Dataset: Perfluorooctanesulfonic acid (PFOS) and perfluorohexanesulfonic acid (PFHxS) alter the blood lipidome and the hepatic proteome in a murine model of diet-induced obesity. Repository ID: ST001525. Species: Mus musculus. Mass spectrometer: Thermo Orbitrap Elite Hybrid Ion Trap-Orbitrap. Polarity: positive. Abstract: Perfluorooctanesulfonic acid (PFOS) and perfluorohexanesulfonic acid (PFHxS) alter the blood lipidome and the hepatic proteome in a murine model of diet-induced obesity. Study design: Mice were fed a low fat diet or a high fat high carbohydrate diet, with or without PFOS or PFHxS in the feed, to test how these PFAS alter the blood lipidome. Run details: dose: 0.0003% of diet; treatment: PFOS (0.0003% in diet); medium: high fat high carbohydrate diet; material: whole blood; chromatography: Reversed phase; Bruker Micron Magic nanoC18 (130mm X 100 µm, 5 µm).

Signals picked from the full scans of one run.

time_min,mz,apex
50.22,1130.316,1.7e4
50.22,1064.232,1.6e4
50.22,802.162,1.6e4
50.22,420.992,1.4e4
50.22,1023.286,1.3e4
50.22,358.071,1.2e4
50.22,1057.297,1.2e4
50.22,506.087,1.0e4
50.22,1370.380,9.4e3
50.29,998.288,3.1e6
50.29,781.187,2.2e6
50.29,924.270,1.6e6
50.29,741.195,1.5e6
50.29,855.206,5.6e5
50.29,832.240,3.1e5
50.29,850.251,3.1e5
50.29,982.254,1.5e5
50.29,906.259,9.2e4
50.29,1057.272,3.2e4
50.29,1061.251,2.4e4
50.29,767.172,2.2e4
50.29,840.194,2.1e4
50.29,680.480,2.0e4
50.29,652.194,1.9e4
50.29,1298.360,1.9e4
50.29,1131.291,1.5e4
50.29,763.178,1.4e4
50.29,1141.217,1.4e4
50.29,923.292,1.3e4
50.29,790.247,1.2e4
50.29,1173.254,9.4e3
50.36,758.221,5.5e4
50.36,765.156,3.6e4
50.36,593.599,1.4e4
50.42,685.435,6.5e5
50.42,653.124,3.1e4
50.42,760.201,2.9e4
50.42,691.137,1.6e4
50.42,834.218,1.3e4
50.42,551.503,1.1e4
50.42,729.141,9.4e3
50.48,577.127,1.7e6
50.48,593.158,1.4e6
50.48,565.567,7.8e4
50.48,639.629,7.4e4
50.48,649.668,3.5e4
50.48,505.088,3.0e4
50.48,591.497,9.2e3
50.48,609.398,8.3e3
50.55,610.185,9.1e6
50.55,504.108,1.5e6
50.55,615.139,1.4e6
50.55,759.222,3.2e4
50.55,768.173,1.4e4
50.55,550.629,7.6e3
50.55,804.170,7.5e3
50.62,1004.282,6.7e4
50.62,631.113,5.0e4
50.62,624.199,4.2e4
50.62,541.121,1.6e4
50.62,587.549,8.1e3
50.69,559.517,1.5e4
50.69,803.167,9.0e3
50.76,776.232,1.2e6
50.76,806.568,5.7e4
50.76,794.568,3.0e4
50.76,789.618,2.9e4
50.76,797.161,2.5e4
50.76,790.535,2.0e4
50.76,808.584,2.0e4
50.76,834.600,1.7e4
50.76,762.217,1.6e4
50.76,766.538,9.6e3
50.76,769.170,9.5e3
50.76,832.583,8.6e3
50.83,786.600,6.3e4
50.83,768.553,6.1e4
50.83,810.599,4.7e4
50.83,785.587,2.4e4
50.83,753.612,1.7e4
50.83,812.617,1.5e4
50.83,792.553,1.3e4
50.83,764.521,1.0e4
50.83,564.429,9.8e3
50.83,828.551,9.7e3
50.90,547.403,3.2e4
50.97,505.105,9.0e5
51.04,569.385,9.5e4
51.04,807.571,2.8e4
51.04,757.555,1.5e4
51.04,754.616,9.2e3
51.11,738.646,9.6e3
51.18,536.165,2.3e4
51.18,790.558,8.0e3
51.24,524.371,3.4e5
51.24,758.569,2.4e5
51.24,760.585,2.3e5
51.24,734.569,1.9e5
51.24,788.615,6.2e4
51.24,546.353,5.2e4
51.24,784.584,5.1e4
51.24,703.574,4.6e4
51.24,782.567,4.3e4
51.24,780.551,4.1e4
51.24,627.533,3.5e4
51.24,756.551,3.4e4
51.24,769.557,3.2e4
51.24,762.602,3.2e4
51.24,531.408,2.6e4
51.24,813.683,2.1e4
51.24,553.390,1.9e4
51.24,559.132,1.5e4
51.24,622.406,1.4e4
51.24,467.102,1.4e4
51.24,732.553,1.3e4
51.24,633.149,1.3e4
51.24,809.588,1.2e4
51.24,523.375,1.2e4
51.24,508.101,1.1e4
51.24,496.340,1.1e4
51.24,675.542,1.1e4
51.24,526.377,9.9e3
51.24,485.113,9.8e3
51.24,811.667,9.6e3
51.24,577.519,8.8e3
51.24,570.546,8.3e3
51.24,725.556,8.2e3
51.24,835.603,8.1e3
51.24,785.651,8.0e3
51.31,430.089,1.7e6
51.31,431.087,1.1e6
51.31,361.343,1.4e4
51.31,369.122,1.0e4
51.31,546.488,9.6e3
51.31,381.297,8.4e3
51.38,356.070,1.3e6
51.38,352.340,6.0e5
51.38,369.351,2.4e4
51.45,357.067,8.5e5
51.45,495.266,1.6e4
51.52,368.425,8.4e3
51.75,478.329,1.0e4
52.07,506.360,9.0e4
52.14,525.374,7.4e4
52.43,536.165,3.3e4
52.43,467.102,1.6e4
52.62,776.232,1.6e5
52.62,998.288,1.2e5
52.62,924.269,9.1e4
52.62,850.251,2.9e4
52.62,1146.325,1.8e4
52.62,1072.306,1.5e4
52.62,980.276,1.0e4
52.62,1221.344,8.3e3
52.62,982.255,7.8e3
53.22,449.149,8.4e3
